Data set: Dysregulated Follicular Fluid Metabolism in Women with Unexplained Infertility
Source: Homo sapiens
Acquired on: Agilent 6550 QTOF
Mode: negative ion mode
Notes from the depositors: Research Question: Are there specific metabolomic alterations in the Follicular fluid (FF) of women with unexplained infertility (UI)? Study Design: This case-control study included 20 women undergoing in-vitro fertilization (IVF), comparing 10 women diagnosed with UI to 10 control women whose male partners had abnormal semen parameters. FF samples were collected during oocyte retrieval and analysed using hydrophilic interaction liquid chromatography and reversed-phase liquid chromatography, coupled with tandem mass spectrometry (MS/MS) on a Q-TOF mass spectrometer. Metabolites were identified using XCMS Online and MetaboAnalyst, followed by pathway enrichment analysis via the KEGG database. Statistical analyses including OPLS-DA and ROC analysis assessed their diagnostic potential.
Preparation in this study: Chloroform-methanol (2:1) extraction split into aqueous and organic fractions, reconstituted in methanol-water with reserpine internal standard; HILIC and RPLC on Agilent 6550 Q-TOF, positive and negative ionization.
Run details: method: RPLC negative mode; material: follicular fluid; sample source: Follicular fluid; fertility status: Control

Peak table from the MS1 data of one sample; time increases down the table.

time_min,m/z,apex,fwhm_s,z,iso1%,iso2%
21.03,184.949,3.9e2,12,-,-,-
21.05,312.880,7.2e2,12,-,-,-
21.05,270.908,7.1e2,7,-,-,-
21.05,134.915,6.7e2,34,-,-,-
21.05,158.918,4.9e2,48,-,-,-
21.06,150.883,7.1e2,41,-,-,-
21.06,176.917,4.5e2,9,-,-,-
21.06,155.908,3.1e2,14,-,-,-
21.08,158.891,6.3e2,29,-,-,-
21.08,212.892,4.4e2,8,-,-,-
21.08,268.799,4.4e2,21,-,-,-
21.10,254.937,6.0e2,41,-,-,-
21.10,280.982,3.9e2,27,-,-,-
21.11,180.986,5.1e2,6,-,-,-
21.13,208.901,7.9e2,15,-,-,-
21.13,168.830,6.3e2,21,-,-,-
21.13,262.782,5.5e2,23,-,-,-
21.15,143.883,4.9e2,7,-,-,-
21.15,230.985,4.4e2,11,-,-,-
21.15,186.872,4.4e2,8,-,-,-
21.16,179.840,5.7e2,19,-,-,-
21.16,205.839,4.0e2,11,-,-,-
21.18,170.830,8.0e2,47,-,-,-
21.18,177.843,4.7e2,12,-,-,-
21.18,170.943,3.8e2,26,-,-,-
21.18,264.780,3.2e2,18,-,-,-
21.22,232.919,8.0e2,11,-,-,-
21.23,116.994,5.7e2,89,-,-,-
21.23,125.870,3.1e2,9,-,-,-
21.27,164.924,4.5e2,13,-,-,-
21.28,256.767,4.9e2,22,-,-,-
21.28,202.801,4.8e2,30,-,-,-
21.28,117.927,4.0e2,11,-,-,-
21.30,377.084,3.5e2,12,-,-,-
21.32,172.923,1.1e3,118,-,-,-
21.32,172.955,5.5e2,42,-,-,-
21.32,115.919,4.1e2,6,-,-,-
21.33,234.929,8.1e2,23,-,-,-
21.33,186.872,4.7e2,7,-,-,-
21.33,252.943,4.4e2,5,-,-,-
21.33,218.928,2.9e2,8,-,-,-
21.35,173.840,7.5e2,69,-,-,-
21.35,170.846,7.1e2,15,-,-,-
21.35,168.947,3.3e2,8,-,-,-
21.40,163.836,1.0e3,14,-,-,-
21.42,260.785,3.8e2,22,-,-,-
21.42,254.984,3.8e2,9,-,-,-
21.42,264.775,3.3e2,10,-,-,-
21.45,177.839,6.1e2,8,-,-,-
21.45,212.891,4.0e2,11,-,-,-
21.45,218.926,3.6e2,10,-,-,-
21.47,138.919,8.2e2,17,-,-,-
21.47,222.840,5.0e2,13,-,-,-
21.47,310.878,4.9e2,22,-,-,-
21.47,252.939,4.3e2,17,-,-,-
21.49,134.916,5.0e2,13,-,-,-
21.52,268.910,3.7e2,29,-,-,-
21.54,136.887,1.1e3,45,-,-,-
21.54,232.923,8.6e2,60,-,-,-
21.54,258.762,3.7e2,16,-,-,-
21.55,150.859,9.3e2,186,-,-,-
21.55,208.899,7.4e2,11,-,-,-
21.55,332.917,4.0e2,27,-,-,-
21.55,204.823,2.9e2,9,-,-,-
21.59,312.877,8.5e2,51,-,-,-
21.59,242.983,4.9e2,18,-,-,-
21.61,154.959,5.6e2,6,-,-,-
21.61,131.888,4.6e2,13,-,-,-
21.62,254.938,4.9e2,21,-,-,-
21.62,292.983,4.6e2,10,-,-,-
21.62,408.890,2.8e2,12,-,-,-
21.64,162.017,5.4e2,38,-,-,-
21.64,230.984,3.6e2,9,-,-,-
21.64,228.988,3.3e2,8,-,-,-
21.66,256.767,5.3e2,13,-,-,-
21.66,163.001,3.4e2,9,-,-,-
21.67,160.914,6.0e2,68,-,-,-
21.67,112.904,4.3e2,9,-,-,-
21.67,280.982,3.6e2,10,-,-,-
21.69,218.985,4.4e2,9,-,-,-
21.69,408.897,3.3e2,14,-,-,-
21.71,175.837,6.7e2,164,-,-,-
21.71,270.859,3.2e2,4,-,-,-
21.72,264.780,3.7e2,6,-,-,-
21.72,230.903,2.8e2,10,-,-,-
21.76,234.926,6.1e2,20,-,-,-
21.76,144.945,3.2e2,11,-,-,-
21.79,135.893,5.3e2,76,-,-,-
21.81,158.918,6.4e2,31,-,-,-
21.81,180.987,4.7e2,34,-,-,-
21.81,260.782,4.4e2,11,-,-,-
21.81,253.822,3.0e2,12,-,-,-
21.83,157.906,4.1e2,20,-,-,-
21.83,204.823,3.4e2,15,-,-,-
21.84,194.926,6.4e2,45,-,-,-
21.84,134.916,5.7e2,10,-,-,-
21.88,173.837,4.9e2,11,-,-,-
21.89,154.948,6.3e2,18,-,-,-
21.91,222.840,4.1e2,12,-,-,-
21.91,331.919,3.6e2,15,-,-,-
21.93,210.929,5.8e2,46,-,-,-
21.96,129.890,7.9e2,88,-,-,-
21.96,162.016,4.9e2,27,-,-,-
21.98,220.926,4.5e2,8,-,-,-
21.98,180.985,4.4e2,18,-,-,-
21.98,218.929,4.2e2,23,-,-,-
21.98,272.903,3.3e2,28,-,-,-
22.00,230.986,4.4e2,28,-,-,-
22.00,252.942,3.9e2,19,-,-,-
22.00,264.781,3.7e2,17,-,-,-
22.01,170.831,7.8e2,26,-,-,-
22.01,168.834,6.7e2,20,-,-,-
22.01,242.985,4.8e2,22,-,-,-
22.03,192.883,7.9e2,27,-,-,-
22.03,118.027,4.6e2,5,-,-,-
22.03,207.831,3.7e2,21,-,-,-
22.03,407.897,2.9e2,4,-,-,-
22.06,131.887,6.3e2,27,-,-,-
22.06,253.824,3.0e2,18,-,-,-
22.06,332.916,3.0e2,14,-,-,-
22.06,125.871,3.0e2,6,-,-,-
22.08,152.881,6.5e2,15,-,-,-
22.08,157.862,5.6e2,18,-,-,-
22.08,112.903,5.0e2,23,-,-,-
22.10,154.954,7.1e2,17,-,-,-
22.10,218.930,4.7e2,12,-,-,-
22.10,268.796,3.7e2,29,-,-,-
22.11,136.889,1.2e3,37,-,-,-
22.11,208.900,8.8e2,31,-,-,-
22.11,168.830,5.1e2,7,-,-,-
22.11,142.945,5.1e2,11,-,-,-
22.15,170.833,7.6e2,27,-,-,-
22.15,220.923,3.9e2,8,-,-,-
22.17,132.883,2.1e3,82,-,-,-
22.17,234.927,7.5e2,18,-,-,-
22.17,268.910,4.2e2,28,-,-,-
22.17,254.768,3.8e2,12,-,-,-
22.17,170.944,3.7e2,43,-,-,-
22.18,116.995,5.0e2,22,-,-,-
22.18,310.878,3.6e2,13,-,-,-
22.18,256.817,3.1e2,8,-,-,-
22.20,198.803,1.8e3,13,-,-,-
22.20,208.929,7.2e2,17,-,-,-
22.20,204.987,4.3e2,5,-,-,-
22.22,232.920,5.7e2,14,-,-,-
22.22,146.986,2.6e2,11,-,-,-
22.23,150.882,6.1e2,19,-,-,-
22.23,190.888,5.0e2,18,-,-,-
22.23,155.909,4.3e2,65,-,-,-
22.23,168.946,4.0e2,50,-,-,-
22.25,154.959,7.0e2,10,-,-,-
22.25,200.919,4.8e2,24,-,-,-
22.25,242.987,4.0e2,5,-,-,-
22.28,210.897,8.5e2,77,-,-,-
22.28,220.926,4.5e2,6,-,-,-
22.28,162.019,4.2e2,8,-,-,-
22.28,160.913,4.1e2,5,-,-,-
22.34,192.886,6.6e2,9,-,-,-
22.34,202.800,3.7e2,18,-,-,-
22.35,256.766,5.1e2,39,-,-,-
22.35,165.834,4.0e2,10,-,-,-
22.37,232.925,7.7e2,18,-,-,-
22.37,314.875,6.9e2,28,-,-,-
22.37,168.831,6.7e2,5,-,-,-
22.37,348.881,5.7e2,23,-,-,-
22.37,254.937,4.5e2,33,-,-,-
22.39,208.900,9.8e2,36,-,-,-
22.39,312.880,6.1e2,16,-,-,-
22.39,177.844,4.5e2,12,-,-,-
22.40,331.918,3.4e2,17,-,-,-
22.42,180.988,5.5e2,23,-,-,-
22.42,207.830,4.6e2,13,-,-,-
22.42,212.892,4.5e2,26,-,-,-
22.44,192.987,3.8e2,34,-,-,-
22.44,258.815,3.7e2,18,-,-,-
22.45,234.930,9.7e2,15,-,-,-
22.45,129.890,6.3e2,18,-,-,-
22.45,118.027,4.2e2,27,-,-,-
22.47,141.888,1.2e3,73,-,-,-
22.47,142.947,7.8e2,24,-,-,-
22.47,172.956,6.4e2,33,-,-,-
22.47,179.838,4.2e2,5,-,-,-
22.47,171.018,3.7e2,11,-,-,-
22.47,254.984,3.0e2,7,-,-,-
22.49,222.839,5.9e2,22,-,-,-
22.49,198.952,4.9e2,22,-,-,-
22.49,228.858,3.4e2,17,-,-,-
22.49,266.789,3.0e2,8,-,-,-
22.52,192.884,7.1e2,12,-,-,-
22.54,134.916,7.3e2,13,-,-,-
22.54,176.914,4.7e2,7,-,-,-
22.54,154.991,3.1e2,10,-,-,-
22.56,141.884,7.6e2,11,-,-,-
22.56,312.875,6.4e2,8,-,-,-
22.56,179.841,4.1e2,7,-,-,-
22.56,165.834,3.9e2,7,-,-,-
22.57,160.916,5.7e2,9,-,-,-
22.57,268.798,3.6e2,11,-,-,-
22.59,157.862,5.6e2,17,-,-,-
22.61,132.919,1.2e3,72,-,-,-
22.61,164.925,6.9e2,51,-,-,-
22.61,260.785,4.9e2,24,-,-,-
22.61,190.891,3.9e2,8,-,-,-
22.62,252.942,5.1e2,9,-,-,-
22.66,162.018,6.3e2,25,-,-,-
22.66,310.878,3.7e2,7,-,-,-
22.66,182.952,3.3e2,11,-,-,-
22.67,141.889,9.4e2,7,-,-,-
22.67,154.947,8.6e2,11,-,-,-
22.67,268.911,4.1e2,15,-,-,-
22.71,173.837,6.4e2,6,-,-,-
22.71,136.862,4.2e2,11,-,-,-
22.71,216.988,3.5e2,14,-,-,-
22.73,212.893,6.0e2,8,-,-,-
22.73,258.759,4.3e2,27,-,-,-
22.73,331.917,4.1e2,11,-,-,-
22.73,258.818,3.4e2,11,-,-,-
22.74,158.918,6.4e2,16,-,-,-
22.74,264.780,5.7e2,28,-,-,-
22.74,230.985,4.5e2,5,-,-,-
22.74,165.831,3.9e2,10,-,-,-
22.74,160.912,3.7e2,24,-,-,-
22.74,218.987,2.8e2,13,-,-,-
22.76,129.891,6.6e2,16,-,-,-
22.76,220.925,5.4e2,15,-,-,-
22.76,230.901,4.5e2,14,-,-,-
22.78,112.904,4.1e2,27,-,-,-
22.78,202.799,3.1e2,24,-,-,-
22.79,177.840,4.7e2,11,-,-,-
22.83,207.834,5.4e2,29,-,-,-
22.83,190.889,5.2e2,11,-,-,-
22.90,141.885,9.6e2,12,-,-,-
22.90,182.949,3.7e2,6,-,-,-
22.91,268.798,4.6e2,9,-,-,-
